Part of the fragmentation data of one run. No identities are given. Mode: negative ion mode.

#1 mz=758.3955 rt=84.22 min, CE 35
296.2702	29
369.1035	27
439.8516	90
466.3941	48
570.2930	60
674.4587	29
702.1436	94
712.2932	100
722.7388	53
740.5195	96

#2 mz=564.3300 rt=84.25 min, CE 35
504.6076	19
505.4011	100

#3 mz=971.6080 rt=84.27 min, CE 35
452.3760	100

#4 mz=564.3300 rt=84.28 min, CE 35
504.3528	100

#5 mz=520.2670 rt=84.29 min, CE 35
153.0099	8
433.2786	100
452.3224	28

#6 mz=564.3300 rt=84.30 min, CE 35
504.5067	33
505.3860	100

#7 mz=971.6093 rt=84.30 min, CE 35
452.4092	100

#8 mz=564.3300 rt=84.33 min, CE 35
504.3689	100

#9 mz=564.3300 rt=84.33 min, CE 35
504.3817	37
505.3792	100

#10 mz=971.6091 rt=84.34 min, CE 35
452.3419	100

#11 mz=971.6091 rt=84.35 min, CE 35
452.3535	100
453.4422	52

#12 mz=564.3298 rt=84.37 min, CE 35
504.3644	100

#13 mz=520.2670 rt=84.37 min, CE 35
152.9513	6
433.3046	100
452.3174	32

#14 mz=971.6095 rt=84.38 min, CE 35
452.3686	100
453.4197	51

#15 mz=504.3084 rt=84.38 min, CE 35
279.3314	100

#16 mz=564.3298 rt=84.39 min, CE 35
504.3373	10
505.4656	42
506.3937	100

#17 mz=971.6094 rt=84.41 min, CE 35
452.2938	100
453.3762	26

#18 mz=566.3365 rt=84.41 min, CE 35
504.3323	11
505.5349	33
506.3906	100

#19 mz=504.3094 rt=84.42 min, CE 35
279.2733	100

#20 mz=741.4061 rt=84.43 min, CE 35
221.8697	23
279.2522	100
291.2523	29
488.1879	50
651.3632	36
679.7805	17
688.4077	17
695.3046	20
711.0584	34
723.7390	42

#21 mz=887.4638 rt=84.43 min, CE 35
270.9637	34
364.4182	92
433.5272	49
465.4235	67
573.2891	40
769.3127	46
792.0616	23
799.7620	23
803.2836	100
869.2840	44

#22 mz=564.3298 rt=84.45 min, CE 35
504.4157	10
505.5121	24
506.4115	100

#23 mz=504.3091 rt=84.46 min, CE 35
279.2765	100

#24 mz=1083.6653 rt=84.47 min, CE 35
519.4399	26
752.8505	100
889.1621	15
1047.4825	45

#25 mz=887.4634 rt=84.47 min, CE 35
295.3539	47
337.4160	64
474.5056	62
478.5856	100
517.4966	56
547.1355	97
647.1317	44
684.9673	62
806.5952	55
869.5358	55

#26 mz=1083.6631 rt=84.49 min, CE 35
586.3102	47
596.3879	37
747.1733	100
837.5392	15
1070.0667	90

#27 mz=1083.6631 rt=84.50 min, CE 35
564.3240	24
674.2383	24
824.1302	60
892.4608	29
970.5259	67
994.0614	34
1040.6831	100
1048.8140	29

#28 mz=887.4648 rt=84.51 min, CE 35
325.2766	56
547.3318	100
556.3643	32
585.3312	87
625.4178	94
637.4920	40
699.4799	32
788.6412	41
843.4504	37
869.4312	82

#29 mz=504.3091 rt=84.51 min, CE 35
279.2534	100
280.2638	43

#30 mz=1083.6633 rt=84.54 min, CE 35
563.3202	81
665.6880	19
803.7001	41
917.3167	100
955.1549	29
1039.6805	51

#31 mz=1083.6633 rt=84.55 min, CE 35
504.7209	37
785.8479	100
856.4698	24
863.9761	40
880.9167	89
904.7069	25
986.8501	88
1013.0278	71

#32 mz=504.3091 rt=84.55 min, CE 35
279.2906	100
280.2809	41

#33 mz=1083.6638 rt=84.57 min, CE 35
563.5030	100
671.4777	72
726.3363	55
731.5410	50
811.8651	34
937.8088	20

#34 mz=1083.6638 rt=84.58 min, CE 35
754.5708	100
757.8488	56
796.8377	65

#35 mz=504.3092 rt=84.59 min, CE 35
279.3175	100
280.2621	42

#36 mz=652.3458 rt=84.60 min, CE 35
299.9066	36
424.7067	33
444.2494	61
504.3310	78
505.2800	31
506.2419	31
580.5655	28
606.0837	32
633.5767	39
634.4127	100

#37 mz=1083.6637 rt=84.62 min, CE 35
789.6205	100
822.9408	46
837.2131	23
839.5714	32
956.4343	21
1067.8550	27

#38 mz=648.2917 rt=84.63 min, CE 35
504.5069	18
564.3229	100
604.3680	6
629.4691	7
630.3117	5

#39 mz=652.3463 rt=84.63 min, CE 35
504.1833	100
505.7582	39
506.4511	25
507.5405	54
552.0322	51
562.4713	30
566.2288	27
593.3102	24
606.2709	34
616.2124	50

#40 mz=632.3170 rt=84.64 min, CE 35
201.1761	78
277.9236	13
279.3284	100
280.3458	10
504.5591	13
569.9624	23
586.5551	19
589.7844	10
613.7288	29
614.7911	11

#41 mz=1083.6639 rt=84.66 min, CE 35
509.3864	44
821.9561	31
832.3375	100
881.2666	51
902.5575	59
973.3696	74

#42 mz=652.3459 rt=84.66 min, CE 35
341.2324	56
387.3654	33
482.3243	35
504.3029	100
506.3881	29
566.1757	35
568.3815	38
606.1605	36
608.3846	30
634.5641	54

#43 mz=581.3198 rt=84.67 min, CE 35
325.0414	6
357.1012	7
365.2153	10
377.4181	6
501.4069	6
504.4685	100
507.5037	7
519.6263	6
545.4909	6
563.3835	22

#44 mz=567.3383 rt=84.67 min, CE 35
505.4198	19
506.6101	39
507.5151	100

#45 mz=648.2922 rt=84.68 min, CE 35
504.3521	7
564.3107	100
612.3121	6
629.7086	5
630.4621	4

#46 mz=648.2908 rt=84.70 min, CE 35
504.4952	11
564.3353	100
588.0494	4

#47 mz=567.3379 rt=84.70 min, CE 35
505.4942	18
506.4959	45
507.3910	100

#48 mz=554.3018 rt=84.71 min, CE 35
244.7915	5
415.8289	27
451.5145	9
489.5630	11
504.4287	100
508.4813	5
510.2535	6
524.2358	19
536.0533	21
540.3535	9

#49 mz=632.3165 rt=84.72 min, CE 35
201.2172	100
280.3174	28
352.0924	11
447.4777	14
462.0824	15
475.4969	15
504.6697	13
571.7551	16
586.1031	24
613.5289	11

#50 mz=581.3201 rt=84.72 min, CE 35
391.2482	15
435.4362	6
504.5064	100
513.3819	6
519.2948	5
537.1212	20
553.2607	8
563.3405	6

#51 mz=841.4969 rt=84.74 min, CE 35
249.2314	30
269.1289	22
379.2252	96
397.0919	22
403.1938	29
421.1949	30
591.2858	100
609.3238	66
629.2780	30
647.3051	64

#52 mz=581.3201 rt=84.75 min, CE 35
279.2284	9
387.4073	7
401.1768	5
491.7322	9
493.5232	9
504.3394	100
525.5584	5
537.7995	7
563.3785	11

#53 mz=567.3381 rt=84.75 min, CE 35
505.4778	14
506.4250	29
507.4661	100

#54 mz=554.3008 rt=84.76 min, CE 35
414.3188	6
481.5822	13
503.8806	9
504.5273	100
518.3294	5
536.0662	25

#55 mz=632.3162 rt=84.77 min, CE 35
201.1917	51
201.9623	24
216.2628	17
279.2964	100
351.2196	20
429.2617	33
437.2894	17
447.2275	22
448.5463	13
504.4246	13

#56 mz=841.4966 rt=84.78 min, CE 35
249.1719	14
268.7327	23
379.1372	26
397.3267	46
591.2109	100
609.2341	34
629.3923	27
647.4622	38
787.6519	12
805.5517	38

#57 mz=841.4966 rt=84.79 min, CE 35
379.2642	45
397.2425	100
398.2327	29
591.3445	78
592.3448	24
609.3126	36
629.0955	20
647.1365	21
648.1513	36
679.7518	21

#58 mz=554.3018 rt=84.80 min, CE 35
252.2204	10
283.9145	11
319.2948	5
466.3246	13
504.4483	100
508.0803	23
508.7504	21
510.8593	15
536.3569	11

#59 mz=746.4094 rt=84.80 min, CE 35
255.2693	49
281.0410	51
293.1384	24
447.0314	20
460.7593	28
484.1281	20
508.7380	26
509.3549	100
510.4706	63
726.2912	26

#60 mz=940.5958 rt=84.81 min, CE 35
824.4230	61
839.2619	62
841.0651	73
860.5840	80
880.6461	100
881.8168	44
896.7007	61
925.3537	36

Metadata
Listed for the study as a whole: Petroselinum crispum, blank sample
Instrument: LTQ-FT (Thermo Fisher Scientific)
Run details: organism: Petroselinum crispum; treatment: cultivation shelf grown, 34S labeled; tissue: shoot; cultivar: Paramount
Project: LC-MS analysis of parsley
Repository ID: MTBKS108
